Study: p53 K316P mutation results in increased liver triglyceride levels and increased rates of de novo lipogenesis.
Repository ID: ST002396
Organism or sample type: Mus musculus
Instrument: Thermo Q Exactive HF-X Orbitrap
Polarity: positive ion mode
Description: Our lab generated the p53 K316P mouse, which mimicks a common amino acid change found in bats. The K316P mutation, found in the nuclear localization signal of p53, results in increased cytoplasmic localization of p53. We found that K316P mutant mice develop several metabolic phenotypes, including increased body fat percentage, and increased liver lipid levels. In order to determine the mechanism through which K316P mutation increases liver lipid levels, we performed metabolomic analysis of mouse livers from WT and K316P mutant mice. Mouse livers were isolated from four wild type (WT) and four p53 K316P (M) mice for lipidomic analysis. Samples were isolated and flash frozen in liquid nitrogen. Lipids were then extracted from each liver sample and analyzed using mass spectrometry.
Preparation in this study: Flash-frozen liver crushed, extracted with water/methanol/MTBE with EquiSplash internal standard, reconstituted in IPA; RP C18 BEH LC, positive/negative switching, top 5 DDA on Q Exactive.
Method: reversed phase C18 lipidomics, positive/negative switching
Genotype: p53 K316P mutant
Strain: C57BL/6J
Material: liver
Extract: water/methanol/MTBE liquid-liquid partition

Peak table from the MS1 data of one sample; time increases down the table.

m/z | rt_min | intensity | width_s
1558.0846 | 8.52 | 1.9e7 | 7
1708.1343 | 8.52 | 1.1e7 | 4
1632.0954 | 8.52 | 1.1e7 | 10
772.5491 | 8.52 | 8.0e6 | 10
1656.0998 | 8.52 | 5.9e6 | 7
1534.0832 | 8.52 | 5.9e6 | 7
743.4626 | 8.52 | 3.3e6 | 8
1532.0688 | 8.52 | 3.2e6 | 6
808.5122 | 8.52 | 2.6e6 | 15
1580.0674 | 8.52 | 2.0e6 | 7
1658.1156 | 8.55 | 3.0e7 | 6
1582.0820 | 8.55 | 1.3e7 | 8
818.5099 | 8.55 | 1.3e7 | 10
1606.0807 | 8.55 | 9.2e6 | 7
1680.0965 | 8.55 | 5.0e6 | 7
1623.0594 | 8.55 | 3.2e6 | 7
361.2733 | 8.55 | 3.0e6 | 8
1605.0658 | 8.55 | 1.0e6 | 7
226.2166 | 8.55 | 7.5e5 | 18
880.5838 | 8.57 | 1.9e7 | 8
874.7867 | 8.57 | 7.4e6 | 18
872.7692 | 8.57 | 6.6e6 | 8
879.7401 | 8.57 | 5.8e6 | 10
876.7981 | 8.57 | 5.6e6 | 16
573.4874 | 8.57 | 4.6e6 | 27
898.7843 | 8.57 | 4.2e6 | 8
900.7998 | 8.57 | 3.5e6 | 7
576.5059 | 8.57 | 2.9e6 | 10
603.5354 | 8.57 | 2.4e6 | 10
1185.8427 | 8.57 | 2.3e6 | 32
600.5049 | 8.57 | 2.2e6 | 15
902.8155 | 8.57 | 2.1e6 | 11
578.5213 | 8.57 | 2.1e6 | 17
896.7685 | 8.57 | 2.0e6 | 13
776.5792 | 8.57 | 2.0e6 | 10
870.7531 | 8.57 | 1.6e6 | 13
762.5058 | 8.59 | 2.1e7 | 8
1630.0832 | 8.59 | 1.0e7 | 7
808.5653 | 8.59 | 9.9e6 | 7
767.4609 | 8.59 | 8.7e6 | 8
622.4911 | 8.59 | 6.4e6 | 8
894.5242 | 8.59 | 4.7e6 | 13
911.5106 | 8.59 | 3.1e6 | 7
1566.0504 | 8.59 | 2.5e6 | 6
884.4912 | 8.59 | 2.0e6 | 5
904.4786 | 8.59 | 1.9e6 | 7
571.4714 | 8.59 | 1.6e6 | 5
848.5823 | 8.59 | 1.1e6 | 14
766.5378 | 8.62 | 9.6e6 | 8
794.5610 | 8.62 | 1.9e6 | 10
955.7574 | 8.62 | 1.6e6 | 8
752.5213 | 8.62 | 1.6e6 | 13
388.3933 | 8.62 | 1.3e6 | 7
340.3571 | 8.64 | 1.4e6 | 15
1107.7861 | 8.64 | 1.3e6 | 5
569.3632 | 8.66 | 2.5e7 | 7
1083.7901 | 8.66 | 1.7e7 | 5
618.5122 | 8.66 | 1.2e7 | 7
632.5280 | 8.66 | 1.2e7 | 7
345.2093 | 8.66 | 4.1e6 | 7
575.4449 | 8.66 | 3.7e6 | 5
534.4073 | 8.66 | 2.5e6 | 5
602.5115 | 8.68 | 1.3e7 | 8
1061.8078 | 8.68 | 6.0e6 | 5
795.5158 | 8.68 | 5.0e6 | 5
355.2839 | 8.68 | 1.5e6 | 19
1634.1159 | 8.71 | 2.3e7 | 10
562.5190 | 8.71 | 1.1e7 | 8
339.2892 | 8.71 | 1.0e7 | 8
337.2734 | 8.71 | 9.6e6 | 7
678.5076 | 8.71 | 4.1e6 | 5
618.4852 | 8.71 | 2.8e6 | 7
920.5382 | 8.71 | 2.6e6 | 8
329.1671 | 8.71 | 1.5e6 | 10
585.3581 | 8.73 | 1.5e7 | 8
547.4022 | 8.73 | 1.5e7 | 7
671.5036 | 8.73 | 1.1e7 | 7
793.4763 | 8.73 | 7.1e6 | 8
1115.7775 | 8.73 | 4.7e6 | 5
1625.0767 | 8.73 | 3.3e6 | 14
834.5066 | 8.73 | 2.0e6 | 5
868.5251 | 8.75 | 3.0e7 | 8
812.5214 | 8.75 | 2.7e7 | 7
738.5065 | 8.75 | 1.3e7 | 9
675.5427 | 8.75 | 1.3e7 | 8
1682.1144 | 8.75 | 9.3e6 | 7
736.4917 | 8.75 | 6.5e6 | 7
826.5947 | 8.75 | 5.2e6 | 12
595.4720 | 8.75 | 3.8e6 | 7
905.5155 | 8.75 | 2.3e6 | 5
838.5948 | 8.75 | 2.1e6 | 7
1202.8563 | 8.75 | 1.8e6 | 67
429.3726 | 8.75 | 1.5e6 | 11
768.5533 | 8.78 | 2.9e7 | 8
1592.0691 | 8.78 | 2.5e7 | 7
776.5198 | 8.78 | 1.9e7 | 8
597.4873 | 8.78 | 1.4e7 | 8
1614.0408 | 8.78 | 8.0e6 | 5
822.5637 | 8.78 | 4.6e6 | 11
792.4944 | 8.78 | 4.6e6 | 7
883.5335 | 8.78 | 3.2e6 | 7
218.7029 | 8.78 | 3.2e6 | 16
726.5048 | 8.78 | 1.8e6 | 9
242.2842 | 8.80 | 2.7e7 | 477
1524.0058 | 8.80 | 1.6e7 | 7
1484.0691 | 8.80 | 6.0e6 | 10
1516.0362 | 8.80 | 5.4e6 | 5
1508.0702 | 8.80 | 5.2e6 | 10
564.6072 | 8.80 | 1.1e6 | 16
1542.0537 | 8.82 | 2.6e7 | 7
1534.0834 | 8.82 | 2.5e7 | 11
784.4876 | 8.82 | 1.9e7 | 8
1564.0238 | 8.82 | 1.1e7 | 7
1632.0997 | 8.82 | 7.2e6 | 8
1492.0357 | 8.82 | 3.9e6 | 7
1201.8650 | 8.82 | 2.5e6 | 11
1590.0430 | 8.82 | 2.4e6 | 11
1481.1044 | 8.84 | 6.1e6 | 5
577.5187 | 8.84 | 2.3e6 | 7
1582.0823 | 8.87 | 1.5e7 | 7
774.5649 | 8.87 | 1.1e7 | 7
743.4613 | 8.87 | 8.8e6 | 8
1609.1022 | 8.87 | 8.7e6 | 7
723.5415 | 8.87 | 8.3e6 | 7
1606.0831 | 8.87 | 5.2e6 | 5
796.5487 | 8.87 | 2.8e6 | 5
268.2634 | 8.87 | 2.0e6 | 45
1532.0646 | 8.89 | 5.1e6 | 7
1195.8236 | 8.89 | 4.2e6 | 7
843.5127 | 8.89 | 3.6e6 | 5
742.5370 | 8.91 | 1.4e7 | 7
768.4934 | 8.91 | 1.2e7 | 6
878.5648 | 8.91 | 1.1e7 | 7
835.6017 | 8.91 | 2.6e6 | 6
1591.0545 | 8.91 | 2.5e6 | 14
824.5788 | 8.91 | 2.4e6 | 18
1460.0687 | 8.93 | 2.6e7 | 5
844.5239 | 8.93 | 1.4e7 | 9
1637.1357 | 8.93 | 1.3e7 | 19
602.5116 | 8.93 | 6.7e6 | 7
1569.0729 | 8.93 | 5.8e6 | 15
808.5119 | 8.96 | 3.3e7 | 9
562.5187 | 8.96 | 2.2e7 | 7
1663.1532 | 8.96 | 1.2e7 | 4
881.5127 | 8.96 | 6.5e6 | 9
1522.0818 | 8.96 | 5.8e6 | 5
1598.1188 | 8.98 | 2.5e7 | 5
1594.0841 | 8.98 | 1.8e7 | 7
1548.0995 | 8.98 | 1.5e7 | 7
834.5294 | 8.98 | 7.4e6 | 17
1647.0487 | 8.98 | 5.5e6 | 7
876.5569 | 9.00 | 1.8e7 | 8
859.5312 | 9.00 | 1.8e7 | 8
218.6990 | 9.00 | 1.0e7 | 8
1665.0905 | 9.00 | 8.7e6 | 7
1624.1302 | 9.00 | 7.7e6 | 5
1687.0778 | 9.00 | 4.5e6 | 11
1575.1193 | 9.02 | 1.0e7 | 8
902.5749 | 9.05 | 1.4e7 | 8
907.5298 | 9.05 | 5.4e6 | 11
1692.1102 | 9.05 | 4.7e6 | 7
494.3242 | 9.05 | 2.7e6 | 13
1494.0544 | 9.07 | 2.4e7 | 7
1544.0658 | 9.07 | 2.1e7 | 11
885.5465 | 9.07 | 1.4e7 | 8
1568.0599 | 9.07 | 1.1e7 | 5
1623.0499 | 9.07 | 1.1e7 | 4
1641.0874 | 9.07 | 5.3e6 | 15
1518.0513 | 9.09 | 2.7e7 | 5
1476.0053 | 9.09 | 1.5e7 | 5
760.4878 | 9.09 | 9.1e6 | 4
1558.0785 | 9.09 | 6.0e6 | 5
621.4863 | 9.11 | 2.2e7 | 8
794.5085 | 9.11 | 7.2e6 | 16
1543.0514 | 9.11 | 5.9e6 | 8
844.5861 | 9.13 | 9.8e6 | 7
651.5330 | 9.13 | 2.7e6 | 12
814.5371 | 9.16 | 1.2e7 | 8
882.6003 | 9.16 | 1.2e7 | 11
745.4774 | 9.16 | 7.1e6 | 11
852.5576 | 9.16 | 6.7e6 | 7
835.5324 | 9.16 | 6.0e6 | 9
673.5188 | 9.16 | 5.5e6 | 11
520.3400 | 9.16 | 4.8e6 | 11
857.5159 | 9.16 | 4.1e6 | 8
502.3285 | 9.16 | 2.3e6 | 7
820.5249 | 9.18 | 1.9e7 | 12
1591.5922 | 9.18 | 9.3e6 | 5
826.5936 | 9.18 | 6.1e6 | 20
688.4881 | 9.18 | 3.5e6 | 9
1184.8404 | 9.18 | 2.7e6 | 15
750.5072 | 9.20 | 1.4e7 | 6
1665.1705 | 9.20 | 8.3e6 | 5
878.5736 | 9.20 | 4.9e6 | 9
883.5308 | 9.20 | 3.1e6 | 12
721.5850 | 9.22 | 8.3e6 | 8
609.4883 | 9.22 | 6.8e6 | 6
1471.1284 | 9.22 | 5.6e6 | 7
861.5498 | 9.22 | 5.5e6 | 12
784.5146 | 9.24 | 3.2e7 | 11
